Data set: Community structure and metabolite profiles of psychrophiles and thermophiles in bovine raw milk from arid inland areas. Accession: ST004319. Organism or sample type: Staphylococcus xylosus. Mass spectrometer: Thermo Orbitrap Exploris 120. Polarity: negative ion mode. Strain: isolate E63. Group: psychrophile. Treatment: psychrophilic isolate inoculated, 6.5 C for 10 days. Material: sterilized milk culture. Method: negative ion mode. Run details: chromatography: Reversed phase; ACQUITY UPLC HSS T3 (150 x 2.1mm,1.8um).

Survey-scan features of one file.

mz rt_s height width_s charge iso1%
440.903 55 1.7e4 8 - -
354.925 55 1.1e5 10 - -
218.950 55 5.2e4 12 - -
278.982 55 4.5e4 5 1 14
129.976 55 1.9e4 10 - -
516.857 55 1.6e4 7 - -
130.088 56 5.4e4 8 - -
242.052 56 2.8e4 4 - -
302.912 56 2.6e4 9 - -
584.845 56 1.6e4 6 - -
506.875 56 3.9e4 7 - -
438.887 56 3.7e4 8 - -
452.924 56 2.9e4 9 - -
476.864 56 2.4e4 6 - -
372.915 56 1.8e4 7 - -
650.817 56 1.6e4 6 - -
614.856 56 1.4e4 7 - -
117.929 56 6.3e4 3 - -
478.880 56 3.7e4 7 - -
261.979 56 3.0e4 6 - -
574.863 56 2.5e4 7 - -
370.899 57 3.4e4 9 - -
544.852 57 2.6e4 8 - -
612.840 57 2.1e4 7 - -
410.892 57 3.4e4 7 - -
408.876 57 1.9e4 7 - -
546.868 57 2.4e4 7 - -
342.904 57 2.2e4 9 - -
117.929 58 8.4e4 2 - -
234.924 59 1.7e4 13 - -
111.020 59 5.4e4 2 - -
146.966 59 2.2e4 10 - -
117.929 61 9.9e4 3 - -
430.929 61 1.4e4 7 - -
111.020 61 5.5e4 4 - -
484.883 62 2.1e4 7 - -
552.872 62 1.7e4 7 - -
130.088 62 4.9e4 2 - -
258.024 62 2.6e4 9 - -
278.931 62 2.1e4 8 - -
405.003 62 1.5e4 9 - -
273.884 63 1.6e5 10 - -
232.925 63 6.1e4 9 - -
165.041 63 1.4e4 14 - -
117.929 63 1.2e5 2 - -
218.964 63 7.8e4 51 - -
310.932 63 2.9e4 20 - -
416.896 63 1.8e4 9 - -
102.957 63 1.5e4 14 - -
105.020 63 1.5e4 29 - -
154.948 64 5.0e4 45 - -
446.906 64 1.8e4 9 - -
241.033 64 3.8e4 9 - -
468.907 64 1.6e4 8 - -
350.861 64 1.1e5 8 1 30
378.919 64 3.0e4 8 - -
362.942 64 2.2e4 8 - -
173.036 65 1.3e4 3 - -
117.929 66 1.3e5 3 - -
294.954 66 1.7e4 21 - -
112.004 66 2.0e4 4 - -
313.932 66 2.4e4 8 - -
133.015 66 1.7e4 15 - -
151.026 67 1.9e4 2 - -
274.094 67 1.4e4 3 - -
137.036 67 1.3e5 2 1 9
111.020 67 7.2e4 15 - -
125.025 67 4.8e4 3 - -
159.030 67 2.6e4 53 - -
132.924 67 2.4e4 6 - -
111.045 67 2.3e4 54 - -
135.032 67 1.6e4 4 - -
147.067 67 1.3e4 5 - -
463.194 67 1.3e4 2 - -
187.062 68 1.3e5 16 1 10
301.000 68 5.6e4 3 1 17
115.040 68 4.6e4 3 - -
127.015 68 3.8e4 48 - -
186.078 68 3.4e4 2 - -
144.067 68 3.1e4 4 - -
266.090 68 3.1e4 2 - -
297.135 68 3.0e4 2 - -
171.067 68 2.4e4 4 - -
257.034 68 2.3e4 2 - -
385.136 68 2.2e4 2 - -
325.117 68 2.1e4 2 - -
289.068 68 1.9e4 3 - -
267.074 68 1.9e4 3 - -
232.083 68 1.8e4 2 - -
343.104 68 1.8e4 3 - -
403.125 68 1.7e4 2 - -
189.077 68 1.7e4 4 - -
188.093 68 1.7e4 3 - -
251.041 68 1.7e4 3 - -
143.072 68 1.6e4 4 - -
352.137 68 1.5e4 2 - -
360.999 68 1.5e4 2 - -
155.047 68 1.5e4 9 - -
203.093 68 1.3e4 3 - -
177.020 68 1.3e4 3 - -
